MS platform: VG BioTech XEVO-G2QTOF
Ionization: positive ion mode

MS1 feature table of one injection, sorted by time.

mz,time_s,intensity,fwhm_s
591.388,735,2.8e2,2
173.081,735,2.7e2,1
158.096,736,4.9e2,2
217.102,736,4.6e2,2
234.021,736,3.3e2,1
139.916,736,3.1e2,3
171.148,736,4.3e2,1
368.299,737,3.3e2,3
251.186,737,3.8e2,1
391.286,737,4.0e2,1
182.191,737,5.0e2,5
375.211,738,4.9e2,1
422.305,738,2.8e2,1
232.013,738,3.4e2,1
359.242,738,3.3e2,2
122.924,738,3.0e2,1
171.150,739,5.2e2,3
279.092,739,5.8e2,2
338.340,739,3.8e2,2
368.303,739,3.5e2,1
338.353,739,3.2e2,0
289.140,739,3.8e2,1
158.095,739,3.2e2,1
207.161,739,2.7e2,2
231.101,740,3.2e2,2
287.166,740,5.2e2,1
429.243,740,4.9e2,4
217.106,740,5.3e2,4
139.916,740,2.9e2,5
368.296,741,2.7e2,1
391.289,741,2.8e2,1
207.161,741,3.1e2,2
634.108,741,2.8e2,2
174.128,741,5.1e2,3
171.152,741,3.5e2,2
104.107,741,3.0e2,2
245.120,741,5.7e2,1
130.159,742,3.8e2,1
625.198,742,5.1e2,2
634.120,742,2.9e2,2
570.468,742,2.7e2,1
196.062,742,3.7e2,2
626.190,742,5.0e2,1
102.127,742,3.3e2,1
112.087,742,4.5e2,6
612.184,742,6.1e2,2
104.107,742,3.3e2,1
170.100,742,2.7e2,1
233.082,742,4.1e2,1
625.205,743,4.9e2,2
187.126,743,3.6e2,1
289.141,743,3.8e2,1
368.305,743,2.9e2,1
170.096,743,3.7e2,3
115.086,743,3.6e2,2
632.123,743,4.6e2,1
233.080,744,4.6e2,1
249.205,744,4.5e2,1
429.240,744,6.1e2,1
182.191,744,5.9e2,1
273.164,744,5.7e2,1
526.435,744,2.7e2,1
234.018,744,4.2e2,3
626.191,744,3.1e2,1
338.345,744,2.8e2,1
368.299,744,3.3e2,2
257.135,744,2.9e2,0
196.063,744,3.2e2,1
112.084,744,2.7e2,1
231.100,745,4.2e2,3
158.099,745,2.7e2,1
232.018,745,2.8e2,1
173.080,745,2.7e2,2
249.209,745,3.5e2,2
610.186,745,5.4e2,1
287.160,745,6.6e2,2
158.096,745,3.9e2,1
327.193,745,3.0e2,2
217.104,746,5.3e2,1
171.147,746,3.1e2,1
591.380,746,2.7e2,1
199.184,746,3.4e2,1
429.232,746,4.1e2,1
174.129,746,4.5e2,2
368.303,746,3.7e2,1
249.208,746,3.5e2,1
171.151,746,4.0e2,3
122.924,746,3.1e2,1
146.984,746,3.0e2,1
422.304,746,2.8e2,2
289.147,747,3.0e2,1
104.109,747,2.9e2,1
229.144,747,4.7e2,1
115.086,747,2.8e2,3
231.103,747,3.6e2,1
170.100,747,3.2e2,1
102.129,748,3.5e2,1
182.190,748,4.3e2,1
249.208,748,3.5e2,1
429.240,748,5.6e2,4
